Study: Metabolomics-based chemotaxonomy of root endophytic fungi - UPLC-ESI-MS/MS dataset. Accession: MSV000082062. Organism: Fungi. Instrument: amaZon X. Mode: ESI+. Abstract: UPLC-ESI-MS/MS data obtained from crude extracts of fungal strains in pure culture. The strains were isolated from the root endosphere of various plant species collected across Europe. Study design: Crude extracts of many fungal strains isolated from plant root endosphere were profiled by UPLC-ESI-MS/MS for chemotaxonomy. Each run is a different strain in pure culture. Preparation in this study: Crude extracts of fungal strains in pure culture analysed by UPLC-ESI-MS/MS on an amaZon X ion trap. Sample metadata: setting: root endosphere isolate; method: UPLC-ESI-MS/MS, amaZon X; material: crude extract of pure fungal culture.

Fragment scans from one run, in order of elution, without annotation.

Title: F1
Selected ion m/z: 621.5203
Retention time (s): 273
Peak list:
215.147;525
283.119;458
327.116;445
339.117;350
427.192;366
445.125;533
461.143;334
533.320;616
566.101;442
585.100;337
601.952;569
603.151;999
604.057;638
613.616;567

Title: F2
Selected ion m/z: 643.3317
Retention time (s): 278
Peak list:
253.059;357
348.067;485
349.109;494
465.171;347
599.382;601
606.047;638
607.976;342
608.196;389
612.198;649
623.874;418
624.233;872
624.956;471
625.165;507
626.135;999

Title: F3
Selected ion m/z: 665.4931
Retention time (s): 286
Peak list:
367.840;342
423.222;284
435.137;267
551.194;426
552.185;528
608.331;781
620.130;557
621.211;286
629.239;607
629.966;299
646.107;999
647.098;736
648.060;639
648.277;308

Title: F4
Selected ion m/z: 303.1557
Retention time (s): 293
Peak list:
124.991;139
175.022;999
191.068;333
193.053;151
218.078;197
241.042;196
242.911;291
249.110;246
257.171;474
274.194;301
274.832;247
283.022;290
284.167;496
285.127;785

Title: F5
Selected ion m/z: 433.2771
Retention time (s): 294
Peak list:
167.179;32
195.166;435
196.166;41
223.105;999
224.087;107
251.099;519
252.019;88
348.122;31
397.125;114
398.142;54
414.176;40
415.141;292
416.117;89

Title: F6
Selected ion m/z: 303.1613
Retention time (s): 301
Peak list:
153.191;136
169.980;178
203.130;316
231.088;193
241.034;186
258.112;452
267.100;303
273.073;183
274.263;232
275.150;145
283.106;999
284.100;313
285.051;193
286.138;225

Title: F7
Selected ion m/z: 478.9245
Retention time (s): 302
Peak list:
199.127;48
381.246;42
399.280;89
417.294;42
431.141;31
443.193;145
444.215;48
459.177;198
460.223;97
461.249;999
462.246;308
463.122;45

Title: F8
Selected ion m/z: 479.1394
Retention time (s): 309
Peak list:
378.141;87
415.190;181
431.147;141
434.192;93
443.174;139
444.166;160
445.125;92
446.129;106
459.199;680
459.871;149
460.186;514
461.222;999
462.276;355
463.116;411

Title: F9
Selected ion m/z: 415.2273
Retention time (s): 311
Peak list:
255.063;206
283.018;145
329.157;232
330.148;100
341.157;999
342.142;139
357.134;820
358.147;179
369.176;101
371.197;114
395.263;76
396.198;207
397.123;428
398.147;94

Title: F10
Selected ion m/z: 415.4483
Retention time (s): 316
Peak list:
283.171;249
329.061;475
341.154;836
342.178;284
357.171;999
370.236;265
379.023;242
379.218;291
387.159;346
396.095;920
396.392;298
397.177;939
398.103;436
399.157;558

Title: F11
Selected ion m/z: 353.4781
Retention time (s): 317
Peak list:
221.101;260
239.022;208
240.178;195
253.079;367
284.943;340
294.098;366
308.042;359
316.123;209
317.046;206
322.072;242
334.169;414
335.086;999
336.004;573
345.084;226

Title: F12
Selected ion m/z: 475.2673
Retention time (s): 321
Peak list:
195.140;542
196.150;75
223.127;937
224.133;143
251.059;478
252.040;65
439.140;533
440.143;61
457.148;999
458.184;148
459.253;52
